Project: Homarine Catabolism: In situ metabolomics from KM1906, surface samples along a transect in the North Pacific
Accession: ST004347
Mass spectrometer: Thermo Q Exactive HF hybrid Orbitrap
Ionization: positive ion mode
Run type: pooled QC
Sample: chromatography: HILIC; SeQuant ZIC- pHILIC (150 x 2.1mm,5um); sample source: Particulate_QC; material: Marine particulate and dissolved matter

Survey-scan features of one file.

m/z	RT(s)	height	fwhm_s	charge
102.092	587	1.4e5	54	-
102.128	587	9.7e4	54	-
142.007	587	8.4e4	23	-
607.560	587	4.9e4	6	-
286.044	587	4.3e4	12	-
218.114	588	7.3e4	20	-
528.554	588	6.0e4	19	-
213.981	588	3.6e4	8	-
191.164	588	3.2e4	6	-
199.014	589	6.7e4	16	-
279.159	589	6.6e4	6	-
177.087	589	4.8e4	6	-
234.041	589	5.8e4	22	-
131.118	589	4.7e4	13	-
760.028	589	4.5e4	7	-
136.022	590	8.4e4	22	-
227.256	590	7.1e4	34	-
90.061	590	6.6e4	8	-
250.907	590	6.0e4	18	-
343.006	590	5.8e4	60	-
99.045	590	5.8e4	15	-
189.113	590	5.0e4	12	-
94.547	591	1.5e5	21	-
718.023	592	1.8e5	75	-
722.017	592	7.9e4	78	-
874.074	592	6.6e4	23	1
819.072	592	6.2e4	6	-
599.021	592	5.9e4	26	-
176.992	592	4.6e4	12	-
123.968	592	4.5e4	8	-
720.019	593	1.7e5	74	-
99.980	593	8.0e4	22	-
872.077	593	6.6e4	19	-
107.071	593	4.8e4	9	-
225.090	594	1.1e5	13	-
227.253	594	1.0e5	34	-
261.145	594	9.3e4	36	-
399.041	594	7.0e4	8	-
581.558	594	6.7e4	14	-
245.096	594	5.9e4	27	-
